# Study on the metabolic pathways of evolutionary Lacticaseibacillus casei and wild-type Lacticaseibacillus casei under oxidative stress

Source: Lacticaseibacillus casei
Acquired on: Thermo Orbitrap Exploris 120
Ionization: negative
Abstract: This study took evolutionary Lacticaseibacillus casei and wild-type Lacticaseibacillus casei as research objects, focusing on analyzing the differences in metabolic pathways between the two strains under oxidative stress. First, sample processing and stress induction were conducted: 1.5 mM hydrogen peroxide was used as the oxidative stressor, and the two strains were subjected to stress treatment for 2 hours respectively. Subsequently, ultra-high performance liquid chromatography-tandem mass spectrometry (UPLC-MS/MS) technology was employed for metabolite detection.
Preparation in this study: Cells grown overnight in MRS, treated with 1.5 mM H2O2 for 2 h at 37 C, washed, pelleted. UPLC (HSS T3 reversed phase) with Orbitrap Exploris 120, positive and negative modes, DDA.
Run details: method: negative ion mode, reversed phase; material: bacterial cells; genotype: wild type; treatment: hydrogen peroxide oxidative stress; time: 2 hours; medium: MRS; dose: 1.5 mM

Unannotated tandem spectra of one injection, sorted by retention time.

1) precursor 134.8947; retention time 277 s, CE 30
134.0471 1
134.8660 4
134.8947 100
134.9158 1
134.9217 1
135.0314 1

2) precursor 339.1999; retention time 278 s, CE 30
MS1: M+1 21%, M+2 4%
338.7628 1
339.1994 100
339.3082 1

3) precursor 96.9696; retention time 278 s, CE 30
78.9590 95
96.9698 100

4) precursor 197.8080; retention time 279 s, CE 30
160.8422 28
162.8391 72
197.8080 100

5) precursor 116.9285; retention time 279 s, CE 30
73.0294 1
99.9257 2
116.9285 100

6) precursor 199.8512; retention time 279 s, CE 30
99.9258 2
155.1443 3
162.8392 100
164.8362 90
199.8511 44

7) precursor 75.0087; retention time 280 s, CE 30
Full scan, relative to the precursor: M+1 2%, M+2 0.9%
47.0138 1
72.9931 2
75.0087 100

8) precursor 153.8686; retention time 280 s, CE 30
82.0301 1
109.0292 1
117.9857 1
153.8687 100

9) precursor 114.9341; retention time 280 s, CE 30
71.0139 1
71.0501 1
97.9313 2
99.9258 1
114.9341 100

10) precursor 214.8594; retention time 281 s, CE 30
59.0138 64
114.9339 23
116.9286 28
197.1187 7
197.8566 100
214.8591 97

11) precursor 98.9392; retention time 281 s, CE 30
55.0189 7
71.0138 4
78.9583 1
98.9391 100

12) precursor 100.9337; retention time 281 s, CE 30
73.0295 1
100.9336 100

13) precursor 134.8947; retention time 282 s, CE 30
134.0473 1
134.8674 4
134.8947 100
134.9155 1
134.9216 1
135.0313 1

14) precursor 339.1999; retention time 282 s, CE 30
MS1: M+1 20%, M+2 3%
199.8513 1
339.1995 100

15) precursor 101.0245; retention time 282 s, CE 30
73.0295 96
101.0245 100

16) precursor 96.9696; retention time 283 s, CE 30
78.9590 89
96.9697 100

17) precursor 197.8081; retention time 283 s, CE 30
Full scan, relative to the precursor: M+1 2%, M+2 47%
160.8422 28
162.8392 71
197.8080 100

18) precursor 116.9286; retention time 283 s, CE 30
73.0296 1
99.9258 2
116.9285 100

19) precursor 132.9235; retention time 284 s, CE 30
100.9337 22
115.9208 100
132.9234 35

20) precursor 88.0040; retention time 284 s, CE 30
41.0033 7
43.0189 56
44.0140 11
88.0042 100

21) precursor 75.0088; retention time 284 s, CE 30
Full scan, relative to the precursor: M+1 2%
72.9931 2
75.0087 100

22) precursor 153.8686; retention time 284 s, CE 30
43.0628 1
112.0402 1
153.8687 100

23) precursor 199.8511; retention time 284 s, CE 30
99.9258 3
155.1439 4
162.8392 100
164.8362 83
199.8510 51

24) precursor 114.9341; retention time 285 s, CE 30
71.0139 1
97.9313 2
99.9257 1
114.9341 100

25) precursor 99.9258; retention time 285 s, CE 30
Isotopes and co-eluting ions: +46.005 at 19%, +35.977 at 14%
50.9720 1
73.0297 2
83.9311 1
99.9258 100

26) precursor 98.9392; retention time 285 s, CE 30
55.0188 6
71.0141 2
98.9392 100

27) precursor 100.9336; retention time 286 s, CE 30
73.0295 1
100.9336 100

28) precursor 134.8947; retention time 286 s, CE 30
134.0471 1
134.8675 4
134.8947 100
134.9220 1
135.0315 1

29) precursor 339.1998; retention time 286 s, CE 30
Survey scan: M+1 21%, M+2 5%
119.9076 1
199.8511 1
339.1995 100

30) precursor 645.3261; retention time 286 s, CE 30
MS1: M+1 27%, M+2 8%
78.9591 18
96.9698 2
152.9958 32
171.0065 82
553.2783 25
554.2814 2
571.2886 2
645.3259 100

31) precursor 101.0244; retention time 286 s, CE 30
73.0295 90
101.0244 100

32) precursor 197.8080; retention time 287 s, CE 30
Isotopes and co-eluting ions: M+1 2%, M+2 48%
160.8422 27
162.8391 75
197.8080 100

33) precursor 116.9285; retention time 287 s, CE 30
73.0295 1
99.9258 2
116.9285 100

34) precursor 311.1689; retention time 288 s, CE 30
53.9045 1
85.0655 1
111.0813 1
125.0974 3
171.1035 3
185.1184 8
199.1345 3
199.8506 4
213.1496 1
226.9502 1
239.1650 4
253.1819 2
275.2019 2
279.9734 1
293.2122 33
311.1694 100

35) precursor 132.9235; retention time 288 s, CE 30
100.9336 24
115.9207 100
116.9207 2
132.9234 35

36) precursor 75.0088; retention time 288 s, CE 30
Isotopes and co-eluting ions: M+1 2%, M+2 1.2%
47.0138 1
72.9930 2
75.0087 100

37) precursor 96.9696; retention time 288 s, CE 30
43.9474 3
78.9590 92
96.9697 100

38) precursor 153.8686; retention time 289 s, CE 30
109.0302 1
153.8687 100

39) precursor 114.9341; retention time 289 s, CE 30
71.0139 1
97.9313 2
99.9258 1
114.9340 100

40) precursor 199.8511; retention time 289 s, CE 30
99.9257 3
155.1440 4
162.8392 100
164.8362 85
199.8510 72

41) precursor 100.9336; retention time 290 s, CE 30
73.0294 1
100.9336 100

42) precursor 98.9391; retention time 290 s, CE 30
55.0189 5
71.0138 3
98.9391 100

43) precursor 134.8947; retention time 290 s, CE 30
99.9258 1
134.8946 100

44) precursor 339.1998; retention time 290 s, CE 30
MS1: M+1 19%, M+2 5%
199.8509 1
339.1993 100

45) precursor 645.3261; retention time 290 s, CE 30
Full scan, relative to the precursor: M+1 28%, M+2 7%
78.9590 16
96.9697 3
152.9958 33
171.0064 86
553.2782 27
554.2814 2
571.2891 2
645.3256 100

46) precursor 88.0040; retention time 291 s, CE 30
41.0031 8
43.0189 60
44.0141 13
88.0041 100

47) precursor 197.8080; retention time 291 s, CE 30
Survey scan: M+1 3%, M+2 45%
160.8422 28
162.8391 73
197.8080 100

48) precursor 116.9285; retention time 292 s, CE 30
73.0295 1
99.9257 2
116.9285 100

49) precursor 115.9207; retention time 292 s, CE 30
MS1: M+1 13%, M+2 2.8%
72.0454 1
74.0248 1
98.0246 1
99.9257 7
115.9207 100

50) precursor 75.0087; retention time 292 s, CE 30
47.0137 1
72.9931 2
75.0087 100

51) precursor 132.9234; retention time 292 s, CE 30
100.9336 24
115.9207 100
116.9209 3
132.9233 36

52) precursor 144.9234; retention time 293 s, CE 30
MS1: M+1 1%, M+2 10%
100.9335 100
101.9336 2

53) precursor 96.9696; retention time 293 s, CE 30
41.9471 2
43.9905 3
78.9590 88
96.9697 100

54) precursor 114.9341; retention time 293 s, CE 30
71.0139 1
97.9313 2
99.9256 1
114.9340 100

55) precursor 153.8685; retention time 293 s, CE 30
82.0302 1
138.9075 1
153.8686 100

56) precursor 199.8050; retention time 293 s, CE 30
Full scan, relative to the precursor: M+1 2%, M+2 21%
99.9257 3
155.1439 1
162.8392 52
164.8361 47
199.8050 100

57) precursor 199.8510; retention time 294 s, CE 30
99.9259 6
155.1443 4
162.8392 100
164.8362 93
199.8510 89

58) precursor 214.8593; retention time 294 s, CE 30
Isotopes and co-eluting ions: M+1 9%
59.0138 49
114.9341 22
116.9285 30
125.8730 4
168.8626 3
189.7890 3
197.8566 100
214.8595 100

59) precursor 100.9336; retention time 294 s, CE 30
73.0294 1
100.9336 100

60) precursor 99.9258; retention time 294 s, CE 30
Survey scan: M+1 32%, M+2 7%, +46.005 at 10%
41.9985 1
73.0296 1
83.9312 1
99.9258 100
